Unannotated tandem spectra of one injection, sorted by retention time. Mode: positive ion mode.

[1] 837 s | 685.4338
++++ (over 70%): 685.4346. + (up to 10%): 683.5411,683.4534,682.6310,681.5427,673.5886,671.4939,667.5986,665.4648,651.9327,643.6335,550.5786,475.9211,339.2939,331.2729,330.2677,315.2892,309.2659,282.2714,280.2245,247.2535,202.1752,188.9782,162.1298,132.0986,101.0718.

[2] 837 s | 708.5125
++++ (over 70%): 708.5107,663.4545. +++ (30 to 70%): 664.4526,607.3923,551.3209,496.2668,495.2650,439.2044. ++ (10 to 30%): 608.3889,552.3273,440.2104,384.1405,383.1411,327.0775,184.0714. + (up to 10%): 705.5735,705.5267,705.4120,704.5608,691.5552,664.3788,661.6438,609.4016,577.2263,551.2491,497.2755,485.2902,478.2230,457.3154,441.2103,371.7371,314.9133,289.1745,269.2743,251.1315,117.0663.

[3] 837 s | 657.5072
++++ (over 70%): 657.5099. +++ (30 to 70%): 655.5278,654.5116. + (up to 10%): 653.5118,646.7723,621.4919,619.5411,603.5317,596.5125,586.5165,559.0577,556.4433,552.2374,533.4265,461.4046,419.3180,349.2721,348.2666,347.2513,347.1948,346.2493,339.2865,317.1970,293.1489,290.1733,265.2523,247.1664,239.2332,235.1372,233.1510,195.1326,190.1385,180.1134,155.1393,141.1251,123.1174.

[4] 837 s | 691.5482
++++ (over 70%): 691.5509. ++ (10 to 30%): 689.5674. + (up to 10%): 689.4750,689.4369,689.3933,688.5943,688.5283,688.4440,687.5792,687.5401,682.6234,679.5095,647.4557,635.4845,550.4634,549.4492,511.2772,510.2234,384.3532,365.1975,361.2659,353.2678,293.2460,292.2824,270.2201,263.2621,198.9832,124.9392.

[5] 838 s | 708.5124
++++ (over 70%): 708.5135,663.4557,495.2639. +++ (30 to 70%): 664.4586,607.3893,552.3273,551.3301,439.1990. ++ (10 to 30%): 705.5201,608.3937,564.5055,496.2678,384.1435,383.1371,327.0754,184.0702. + (up to 10%): 706.6006,705.7169,705.5630,705.4445,666.4523,665.4554,664.3564,660.4630,637.5110,637.4681,607.3021,565.5247,524.5182,495.7301,441.2168,440.2034,337.2266,328.0862,290.9583,132.1077.

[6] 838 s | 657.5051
++++ (over 70%): 657.5104. +++ (30 to 70%): 655.5229,654.5157. + (up to 10%): 654.4341,653.5122,649.3383,587.5177,586.4973,584.5562,555.4410,555.3143,490.3846,447.3020,420.3350,419.3122,398.4845,391.2419,390.8695,383.1409,379.2574,373.3122,350.2064,347.2440,346.2425,339.2813,324.7577,320.2271,275.1765,274.0765,261.1389,248.1702,247.1699,239.2364,183.1185,141.0676,110.0337.

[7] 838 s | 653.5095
++++ (over 70%): 653.5154. + (up to 10%): 651.5028,651.3927,650.5641,617.5180,586.5294,555.4578,457.2651,419.3012,405.0727,398.3339,397.3343,375.3352,346.2507,346.2187,339.2885,331.1635,319.2159,317.2076,307.2719,307.2362,277.1639,261.2231,257.2264,248.1709,247.1650,245.1828,240.9382,239.2368,221.1779,212.1388,194.1273,175.0585,152.0469,137.0608,109.1007.

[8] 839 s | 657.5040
++++ (over 70%): 657.5070. +++ (30 to 70%): 655.5250,654.5145. ++ (10 to 30%): 419.3108,239.2381. + (up to 10%): 655.2498,655.1305,653.5134,645.5783,621.2650,619.4000,613.6031,587.5268,586.5235,563.5012,505.3572,447.9253,417.3029,349.2798,347.2527,345.2298,339.2947,321.2293,309.1762,298.2497,276.1579,267.1579,259.2031,233.1466,222.2146,177.1615,177.1245,155.1434,151.1132,138.0577,89.0619.

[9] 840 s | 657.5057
++++ (over 70%): 657.5059. +++ (30 to 70%): 655.5237,654.5198. + (up to 10%): 655.3600,654.3892,653.4992,637.5709,637.5084,613.5643,555.4368,534.3867,511.3835,505.3417,472.3712,419.3087,396.2403,363.8445,355.2777,347.2542,346.2465,321.2292,309.3076,290.1763,269.0379,266.2520,237.1460,234.1545,227.1560,223.0876,215.1786,180.0671,155.1471,137.1324,137.0575,135.1160,133.1014.

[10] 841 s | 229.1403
++++ (over 70%): 229.1420. ++ (10 to 30%): 186.9727. + (up to 10%): 181.9741,146.1142,145.9655,119.9741.

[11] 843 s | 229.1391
++++ (over 70%): 229.1419. ++ (10 to 30%): 119.9722. + (up to 10%): 181.9691,163.9620,136.0989,117.9583.

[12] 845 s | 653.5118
++++ (over 70%): 653.5111. + (up to 10%): 651.5083,651.3405,650.5693,650.5115,609.4880,545.3843,419.3711,419.3116,357.1290,348.2583,347.2459,346.2610,345.2371,333.2342,328.4091,313.0954,303.1925,290.1818,289.1674,286.2370,277.1683,275.1648,266.1480,263.1236,249.1389,247.1606,239.2294,237.1389,233.1413,198.0495,195.1188,194.1290,180.1066,165.0872,110.0353.

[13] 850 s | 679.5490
++++ (over 70%): 679.5461. ++ (10 to 30%): 537.4860. + (up to 10%): 677.5826,677.5384,677.4811,677.3932,676.6034,676.5575,676.3899,663.4535,660.6333,615.5357,614.4807,614.4075,613.4910,611.1496,549.3397,538.4903,538.4371,531.4406,495.2633,381.3010,339.2455,333.2795,325.2138,307.2663,295.2636,268.2678,263.2120,262.2211,239.2376,237.9153,194.0781,175.1448,151.1459,114.0673.

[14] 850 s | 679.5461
++++ (over 70%): 679.5488. ++ (10 to 30%): 537.4873. + (up to 10%): 677.5719,677.5154,677.3965,676.5908,676.5339,676.4912,638.5269,616.5776,615.5475,614.4726,613.4612,567.4303,554.8829,538.4748,537.3217,531.4324,467.3088,374.2905,344.2247,339.2445,319.1913,313.2697,307.2717,299.2690,287.7518,269.2637,268.2632,257.2266,228.9369,217.1965,198.9621,173.1364,132.0986,128.0449.

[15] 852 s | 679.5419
++++ (over 70%): 679.5477. + (up to 10%): 677.9069,677.6119,677.5015,677.3990,676.5876,676.5052,675.4718,631.5311,614.5212,614.4814,613.4785,562.5367,538.4848,537.4875,537.4047,537.3558,498.7046,431.8971,363.2883,346.2523,344.2280,343.2663,339.2484,329.2977,297.2409,249.2589,245.1868,233.7717,230.0752,225.1831,169.1271,152.0748,137.1252,126.1366,95.0853.

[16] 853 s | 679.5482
++++ (over 70%): 679.5432. ++ (10 to 30%): 677.4377,613.4774,537.4866. + (up to 10%): 677.6016,677.5284,676.5776,676.5020,676.4381,672.8633,663.4416,645.5927,615.4827,614.4758,613.3253,539.5113,538.5018,535.3175,496.3241,399.2544,384.1813,369.2513,368.2330,352.3329,339.2506,330.2824,323.2729,303.2343,298.1398,239.2426,197.1512,181.0845,179.1735,179.1020,163.0038,155.0024.

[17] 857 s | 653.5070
++++ (over 70%): 653.5145. + (up to 10%): 651.5356,651.3490,650.4670,643.5090,638.6860,615.5275,592.2343,587.4652,573.5083,571.4898,545.5069,509.5792,483.3412,482.3627,475.3817,465.4261,459.2977,405.7112,346.2519,345.2372,343.1111,340.1604,337.2686,316.2819,315.1800,311.2571,281.2327,275.1646,264.2483,223.1269,195.1291,193.1051,175.1110,162.1340,132.1002.

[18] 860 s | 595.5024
++++ (over 70%): 595.5043. + (up to 10%): 593.3726,593.3150,592.4715,592.4273,591.7172,578.5803,577.4959,576.5735,576.2543,549.4881,531.2996,458.0718,417.7436,340.1645,314.2893,313.2939,264.2664,179.1488,142.9402,89.0587.

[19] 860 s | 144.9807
++++ (over 70%): 144.9789,121.9649. ++ (10 to 30%): 123.9619,85.0418. + (up to 10%): 132.9424,131.9564.

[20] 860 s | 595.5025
++++ (over 70%): 595.5063. + (up to 10%): 593.4923,592.5418,592.5245,588.4514,575.5181,574.5345,413.1746,339.2732,319.2770,268.2672,263.2364,242.1062,151.1437,133.0976,83.0834,80.0580.

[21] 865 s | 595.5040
++++ (over 70%): 595.5073. + (up to 10%): 593.4708,593.4210,593.3730,592.4733,592.3634,578.5674,577.5184,575.5569,575.5240,574.5730,561.4081,552.5009,533.5093,530.4800,514.3157,506.4381,465.4974,402.3796,337.1679,313.2630,291.1560,267.2613,207.0318,144.9418.

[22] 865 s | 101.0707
++++ (over 70%): 101.0703. + (up to 10%): 83.0810.

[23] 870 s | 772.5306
++++ (over 70%): 772.5262. +++ (30 to 70%): 769.4941,729.4775. ++ (10 to 30%): 770.5967,631.5074,628.5565,627.5488,164.0082,107.0037. + (up to 10%): 770.7869,770.5083,769.6436,769.5735,769.1337,768.4852,749.8115,730.5009,727.0504,649.5164,636.5587,636.4944,635.5333,629.5192,510.2896,463.2196,443.2612,416.2976,352.1898,270.0517,207.0308,184.0704,175.0354,171.1206,151.9744,149.1361,145.9948.

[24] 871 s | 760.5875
++++ (over 70%): 184.0732. +++ (30 to 70%): 760.5901. ++ (10 to 30%): 757.5547. + (up to 10%): 758.6272,758.5646,758.4948,757.0009,756.7816,756.5461,603.8469,574.4946,440.2510,438.2972,293.6849,287.2075,248.1367,186.0771,185.0767,177.1144,146.9844,135.1236.

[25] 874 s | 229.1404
++++ (over 70%): 229.1390. ++ (10 to 30%): 186.9779. + (up to 10%): 190.2017,188.8350,188.0983,181.9716,163.9631,149.0910,148.0888,147.0903,120.0548.

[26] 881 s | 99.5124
++++ (over 70%): 97.0086,88.0033. ++ (10 to 30%): 89.0021. + (up to 10%): 83.0832.

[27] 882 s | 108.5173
++++ (over 70%): 98.0130,87.0055. +++ (30 to 70%): 97.0089. ++ (10 to 30%): 107.0124,96.0093,89.0082,79.9383. + (up to 10%): 106.0160,93.0048.

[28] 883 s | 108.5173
++++ (over 70%): 87.0048. +++ (30 to 70%): 98.0140,96.0096. ++ (10 to 30%): 105.0149,99.9467,97.0093,95.0118,86.0081,77.9981. + (up to 10%): 99.0124,98.9529,89.8611,82.9967.

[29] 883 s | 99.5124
++++ (over 70%): 97.0092,88.0051,87.0035. +++ (30 to 70%): 98.0104,96.0073. ++ (10 to 30%): 89.0026,83.9974,79.9979,79.0013. + (up to 10%): 95.9834,90.9496,90.0000,87.9122.

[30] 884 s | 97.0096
++++ (over 70%): 87.0048. +++ (30 to 70%): 97.0095,88.0043,86.0095. ++ (10 to 30%): 86.0248.

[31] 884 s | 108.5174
++++ (over 70%): 87.0046. +++ (30 to 70%): 96.0096. ++ (10 to 30%): 98.0137,97.0109,78.0006. + (up to 10%): 106.0166,105.0170,104.0150,99.9441,99.0140,98.9534,95.0300,95.0099,90.9459,89.9641,87.0812,86.0065,83.0773,82.9825,77.0020.

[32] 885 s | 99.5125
++++ (over 70%): 97.0100,96.0099,87.0050. +++ (30 to 70%): 88.0050,77.9985. ++ (10 to 30%): 89.0042,79.0006. + (up to 10%): 98.0072,92.9452.

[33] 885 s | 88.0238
++++ (over 70%): 86.0074,77.9988. +++ (30 to 70%): 77.0012. ++ (10 to 30%): 78.9999,74.9971,74.9417.

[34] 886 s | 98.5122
++++ (over 70%): 96.0095,87.0051. ++ (10 to 30%): 97.0099,95.0125,88.0061,86.0067,79.0009,78.0002. + (up to 10%): 90.9448,90.0110,89.9434,88.0227,81.9970,77.0080.

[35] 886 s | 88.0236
++++ (over 70%): 86.0074,78.0001. ++ (10 to 30%): 85.0022.

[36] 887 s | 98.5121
++++ (over 70%): 87.0050. +++ (30 to 70%): 96.0102. ++ (10 to 30%): 97.0090,77.9980. + (up to 10%): 95.0138,93.0092,90.9476,88.0047,86.8724,86.0067,84.0033,82.9965,79.0030.

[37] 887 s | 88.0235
++++ (over 70%): 77.9991. +++ (30 to 70%): 86.0075.

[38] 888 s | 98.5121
++++ (over 70%): 87.0047. +++ (30 to 70%): 96.0097. ++ (10 to 30%): 77.9997. + (up to 10%): 97.0119,96.0609,95.0311,95.0072,91.0288,91.0122,90.9468,90.0083,89.0117,88.9526,86.0062,78.9999.

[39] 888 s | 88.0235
++++ (over 70%): 86.0060. +++ (30 to 70%): 77.9996. ++ (10 to 30%): 86.0273,83.0173.

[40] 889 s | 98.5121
++++ (over 70%): 87.0043. +++ (30 to 70%): 96.0094. + (up to 10%): 97.0112,96.9164,95.0115,92.9478,90.9480,89.0251,88.0224,88.0040,87.0349,86.0067,79.0204,77.9997.

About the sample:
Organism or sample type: Mus musculus
Mass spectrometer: maXis
Method: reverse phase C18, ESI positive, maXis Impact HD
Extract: ethanol-water (9:1)
Health: NASH, obesity, HCC
Treatment: high-fat diet
Antibiotics: none
Strain: C57Bl/6
Time: 11 months
Material: feces
Genotype: wild type
Data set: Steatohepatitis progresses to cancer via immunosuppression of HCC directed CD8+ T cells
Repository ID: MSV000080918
